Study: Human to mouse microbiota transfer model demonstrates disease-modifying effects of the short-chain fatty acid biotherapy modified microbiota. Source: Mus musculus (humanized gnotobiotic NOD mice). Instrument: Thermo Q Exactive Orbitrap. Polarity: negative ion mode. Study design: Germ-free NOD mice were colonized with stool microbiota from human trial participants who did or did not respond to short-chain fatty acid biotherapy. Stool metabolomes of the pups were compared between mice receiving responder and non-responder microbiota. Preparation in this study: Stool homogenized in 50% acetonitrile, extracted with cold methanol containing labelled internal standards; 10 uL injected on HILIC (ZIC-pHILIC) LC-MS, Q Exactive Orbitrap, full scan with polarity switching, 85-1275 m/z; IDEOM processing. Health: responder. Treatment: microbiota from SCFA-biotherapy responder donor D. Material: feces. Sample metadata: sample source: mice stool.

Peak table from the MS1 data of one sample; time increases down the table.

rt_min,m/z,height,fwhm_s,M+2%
10.60,152.0083,4.3e5,14,-
10.60,234.0980,3.9e5,14,-
10.62,212.0314,2.7e6,30,-
10.62,202.1024,2.6e6,13,-
10.62,370.0595,1.7e6,12,-
10.62,162.0768,1.7e6,20,-
10.62,211.0613,6.2e5,25,-
10.62,170.0569,4.7e5,13,-
10.62,312.1077,4.5e5,14,-
10.62,170.5615,3.5e5,13,-
10.63,243.1236,1.9e6,13,-
10.63,201.0510,1.7e6,16,-
10.63,113.0241,9.9e5,24,-
10.63,199.0973,8.8e5,15,-
10.63,367.1141,6.2e5,13,-
10.63,129.0191,5.3e5,8,-
10.63,430.2289,4.2e5,7,-
10.63,171.0297,3.8e5,10,-
10.63,440.1749,3.8e5,7,-
10.65,139.0510,1.6e6,15,-
10.65,268.0585,1.3e6,11,-
10.65,142.0506,1.2e6,32,-
10.65,121.0580,6.0e5,27,-
10.65,232.0277,3.5e5,6,-
10.66,189.0877,1.5e6,23,-
10.66,297.0611,1.4e6,15,-
10.66,316.1511,3.7e5,7,-
10.66,266.1017,3.4e5,10,-
10.68,339.0716,8.4e5,17,-
10.68,339.1307,8.3e5,43,-
10.68,306.1189,6.9e5,16,-
10.68,213.0878,3.9e5,19,-
10.69,149.0453,2.4e6,19,-
10.69,187.0721,1.7e6,30,-
10.69,221.0120,1.4e6,14,-
10.69,778.2664,7.1e5,20,-
10.69,538.1263,6.0e5,20,-
10.69,223.0613,3.6e5,5,-
10.71,237.0613,1.8e6,15,-
10.71,341.1467,1.7e6,23,-
10.71,93.0449,1.7e6,24,-
10.71,224.0924,1.2e6,15,-
10.71,288.1085,1.1e6,48,-
10.71,173.0929,6.2e5,27,-
10.71,470.1872,5.6e5,10,-
10.71,136.0397,4.5e5,23,-
10.72,94.9804,2.3e6,194,-
10.72,205.0350,1.5e6,18,-
10.72,167.0016,1.4e6,15,-
10.72,238.0717,1.1e6,19,-
10.72,289.1404,9.7e5,15,-
10.72,470.1522,7.8e5,10,-
10.72,209.0536,6.2e5,19,-
10.72,297.5626,5.4e5,8,-
10.72,108.0502,4.9e5,12,-
10.72,208.0285,4.6e5,11,-
10.72,123.0449,4.0e5,5,-
10.74,595.1291,1.5e6,18,-
10.74,190.0509,6.2e5,8,-
10.74,418.0800,6.0e5,9,-
10.74,207.0082,5.1e5,6,-
10.74,184.0725,3.3e5,13,-
10.75,146.0456,2.8e6,28,-
10.75,530.1502,1.5e6,11,-
10.75,579.1457,1.4e6,15,-
10.75,237.0977,1.3e6,15,-
10.75,293.1136,1.1e6,17,-
10.75,114.0557,9.6e5,32,-
10.75,258.0611,7.9e5,31,-
10.75,180.0662,7.4e5,18,-
10.75,463.0872,7.1e5,20,-
10.75,144.0450,5.1e5,17,-
10.75,365.1331,5.0e5,5,-
10.75,291.0910,4.8e5,26,-
10.75,481.1457,4.5e5,11,-
10.75,121.0293,4.5e5,17,-
10.75,360.1410,4.3e5,11,-
10.75,163.0344,4.1e5,5,-
10.75,158.0819,3.9e5,28,-
10.77,215.0824,3.0e6,17,-
10.77,142.5426,1.9e6,14,-
10.77,303.0716,1.6e6,15,-
10.77,169.0503,9.2e5,18,-
10.77,343.1142,8.0e5,17,-
10.77,94.0295,7.0e5,10,-
10.77,239.0226,5.4e5,10,-
10.77,276.1087,5.1e5,8,-
10.77,391.1232,4.7e5,24,-
10.77,132.0451,4.3e5,5,-
10.78,206.0193,2.1e6,12,-
10.78,180.9810,1.9e6,15,-
10.78,268.0198,1.5e6,14,-
10.78,327.1189,1.2e6,15,-
10.78,438.1033,1.2e6,16,-
10.78,111.0197,1.0e6,15,-
10.78,157.0615,8.0e5,12,-
10.78,346.1614,6.6e5,23,-
10.78,164.0021,6.1e5,7,-
10.78,193.0174,5.8e5,15,-
10.78,286.1051,5.4e5,17,-
10.78,177.5690,5.1e5,17,-
10.78,374.1565,4.6e5,5,-
10.78,340.0982,3.8e5,11,-
10.80,242.0222,3.2e6,15,-
10.80,206.0131,2.0e6,18,-
10.80,229.0296,1.7e6,15,-
10.80,151.0396,1.3e6,14,-
10.80,145.0502,1.3e6,29,-
10.80,368.0973,9.7e5,15,-
10.80,197.0562,6.7e5,31,-
10.80,371.2180,6.6e5,16,-
10.80,328.1512,6.6e5,19,-
10.80,292.1040,6.2e5,7,-
10.80,244.0936,6.0e5,15,-
10.80,96.9593,5.9e5,5,-
10.80,322.0934,5.9e5,10,-
10.80,108.0452,5.4e5,47,-
10.80,188.9391,5.2e5,31,-
10.80,189.0769,4.6e5,30,-
10.81,229.0182,2.1e6,23,-
10.81,475.1280,1.1e6,9,-
10.81,264.0735,1.1e6,22,-
10.81,220.0721,6.8e5,15,-
10.81,222.0076,5.4e5,15,-
10.81,169.0174,5.1e5,9,-
10.81,123.0448,4.5e5,6,-
10.81,130.0507,4.1e5,22,-
10.83,160.0399,3.1e6,15,-
10.83,435.0795,1.9e6,9,-
10.83,200.0563,1.3e6,23,-
10.83,244.0187,1.1e6,14,-
10.83,432.0593,1.0e6,12,-
10.83,225.0766,8.9e5,16,-
10.83,118.0292,7.4e5,13,-
10.83,399.1503,7.3e5,42,-
10.83,457.0618,6.2e5,6,-
10.83,353.0993,6.0e5,15,-
10.83,384.0930,5.0e5,17,-
10.83,87.0448,4.8e5,12,-
10.83,362.0622,4.8e5,8,-
10.83,230.1027,4.6e5,25,-
10.84,269.0420,3.1e6,17,-
10.84,339.0923,2.3e6,20,-
10.84,188.0350,2.2e6,15,-
10.84,194.0567,1.7e6,20,-
10.84,155.0096,1.6e6,13,-
10.84,187.0609,1.6e6,32,-
10.84,272.1252,1.3e6,24,-
10.84,96.9597,9.0e5,3,-
10.84,429.1976,7.0e5,33,-
10.84,495.1231,6.5e5,13,-
10.84,307.1034,6.4e5,19,-
10.84,157.0131,5.9e5,10,-
10.84,275.0763,5.2e5,23,-
10.86,282.0286,2.9e6,14,-
10.86,496.1069,1.9e6,10,-
10.86,135.0660,1.3e6,17,-
10.86,473.1417,1.3e6,11,-
10.86,332.1460,7.0e5,12,-
10.86,434.0736,6.3e5,6,-
10.86,423.1395,6.2e5,5,-
10.86,325.1159,5.5e5,26,-
10.86,134.0606,5.3e5,19,-
10.86,215.1030,5.1e5,25,-
10.87,289.0552,3.3e6,18,-
10.87,535.1513,2.4e6,10,-
10.87,203.0670,2.0e6,24,-
10.87,534.1690,1.6e6,10,-
10.87,153.0288,1.2e6,11,-
10.87,329.0474,9.3e5,19,-
10.87,398.0543,8.9e5,9,-
10.87,329.1345,5.1e5,12,-
10.87,556.1505,4.8e5,8,-
10.87,115.0398,4.5e5,33,-
10.87,316.1510,4.1e5,26,-
10.87,140.0535,3.7e5,8,-
10.89,307.0641,2.1e6,13,-
10.89,318.0828,1.2e6,14,-
10.89,389.1556,9.5e5,18,-
10.89,179.0018,7.0e5,12,-
10.89,557.1354,6.1e5,12,-
10.89,283.2640,5.1e5,18,-
10.89,132.0451,4.3e5,10,-
10.90,351.0549,3.4e6,15,-
10.90,433.0882,1.6e6,15,-
10.90,334.1038,1.0e6,11,-
10.90,397.1602,9.3e5,26,-
10.90,113.0353,5.2e5,13,-
10.90,346.1612,5.2e5,19,-
10.90,242.0669,4.5e5,27,-
10.90,92.0655,4.0e5,29,-
10.90,333.1296,3.8e5,32,-
10.92,305.1251,2.7e6,15,-
10.92,288.0707,1.2e6,17,-
10.92,271.0932,8.7e5,23,-
10.92,263.0222,4.4e5,17,-
10.92,180.0776,4.2e5,19,-
10.94,350.0709,1.6e6,16,-
10.94,206.0719,1.4e6,7,-
10.94,247.0441,5.5e5,18,-
